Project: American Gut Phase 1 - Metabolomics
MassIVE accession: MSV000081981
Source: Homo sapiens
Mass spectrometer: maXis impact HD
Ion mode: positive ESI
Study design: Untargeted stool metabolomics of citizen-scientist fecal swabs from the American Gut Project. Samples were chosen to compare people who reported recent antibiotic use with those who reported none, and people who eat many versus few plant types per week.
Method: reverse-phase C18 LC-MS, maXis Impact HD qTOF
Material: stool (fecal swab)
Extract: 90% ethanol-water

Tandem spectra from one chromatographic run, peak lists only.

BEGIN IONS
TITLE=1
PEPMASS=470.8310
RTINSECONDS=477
83.0902 7
86.1078 8
89.0600 10
90.0616 5
93.0714 5
97.0977 6
117.0885 5
133.0834 11
135.1195 5
144.0750 5
151.1499 7
161.1233 4
177.1070 5
199.1284 11
210.1075 6
211.1334 5
214.7516 7
215.1261 5
221.1396 10
227.1970 4
257.1794 7
267.2588 10
268.0261 5
311.2947 100
312.2938 16
313.3129 6
401.2286 5
451.2284 5
462.3274 7
467.5446 6
468.1663 5
468.3111 8
468.5312 7
END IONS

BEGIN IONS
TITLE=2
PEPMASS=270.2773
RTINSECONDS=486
83.0838 89
127.1482 56
249.8878 72
252.2726 100
END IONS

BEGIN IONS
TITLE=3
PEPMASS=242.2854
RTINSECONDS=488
85.1043 66
111.1215 49
182.2046 100
196.1336 36
219.8837 43
END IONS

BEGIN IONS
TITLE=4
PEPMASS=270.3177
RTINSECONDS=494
141.1610 8
197.0784 5
207.2135 7
211.1425 5
238.9155 5
248.9251 5
270.3164 100
END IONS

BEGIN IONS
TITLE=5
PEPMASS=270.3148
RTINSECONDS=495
85.1011 9
86.1028 8
97.0745 12
147.0626 9
155.0506 9
156.9682 8
221.1517 4
270.3178 100
END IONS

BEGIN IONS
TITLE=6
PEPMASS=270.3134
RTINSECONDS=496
85.1010 7
122.0930 3
127.0265 7
223.9542 11
231.8392 5
245.9652 4
270.3130 100
END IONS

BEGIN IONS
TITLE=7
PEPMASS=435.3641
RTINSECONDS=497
89.0564 8
98.9860 100
109.1019 7
116.9929 15
145.1251 5
169.1275 6
175.1489 5
180.9831 6
181.0802 4
185.0956 5
195.1531 7
198.9932 6
200.9843 5
213.0080 6
214.9865 5
221.1573 5
225.1580 9
231.0167 4
267.2395 5
281.2975 6
283.1008 5
298.0896 5
311.2926 7
321.1554 4
364.1794 5
394.1359 5
403.1316 7
433.2949 18
435.3680 6
END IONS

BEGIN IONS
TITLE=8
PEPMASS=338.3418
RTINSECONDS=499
81.0694 8
83.0851 5
85.0974 5
95.0860 6
97.0996 5
114.0737 4
121.0999 5
125.0950 5
128.1057 10
140.0738 6
144.9637 7
147.1524 4
153.1267 3
156.1375 4
163.1474 5
170.1504 8
181.1599 3
184.1676 5
205.1883 7
219.2087 3
233.2258 3
251.1145 4
265.2421 4
269.2547 4
282.2811 7
299.3076 12
303.3138 9
321.3201 11
338.3447 100
END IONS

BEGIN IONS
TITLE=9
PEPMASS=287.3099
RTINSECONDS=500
85.0785 53
106.0851 100
135.0464 47
264.8932 97
285.3385 72
287.3082 72
END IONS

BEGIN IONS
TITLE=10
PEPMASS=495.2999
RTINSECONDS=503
98.9808 21
117.0901 11
155.0075 11
171.0108 6
175.1478 9
233.1644 9
240.1750 15
261.2019 8
267.1599 15
284.8201 9
291.2805 11
433.3459 8
435.3557 13
439.3059 16
455.3186 6
476.2834 14
477.3033 17
479.4249 15
492.2664 7
492.3569 10
493.2381 8
493.4664 8
493.5515 9
495.3029 100
END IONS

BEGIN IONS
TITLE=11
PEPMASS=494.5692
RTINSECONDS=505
90.9794 7
95.0808 8
98.9885 7
109.0970 5
133.0886 12
134.0922 6
155.0111 6
155.0838 7
169.1931 5
175.1275 6
227.1943 9
236.2423 10
242.2856 6
251.0450 6
271.3157 6
275.8885 6
283.2601 5
337.1637 6
367.3551 7
385.2365 5
435.3681 5
474.2983 5
491.4481 6
494.5686 100
END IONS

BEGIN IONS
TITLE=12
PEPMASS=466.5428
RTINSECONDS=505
77.8963 7
98.9857 10
126.0195 8
141.0928 9
169.1031 7
177.1359 12
182.9162 6
185.2030 8
189.1124 9
228.1780 6
239.1831 6
242.2467 8
242.2845 5
243.2121 11
270.3125 6
302.1513 11
309.1674 6
317.2932 12
327.3655 8
341.2208 6
354.3363 6
461.2585 6
464.2994 9
466.5375 100
END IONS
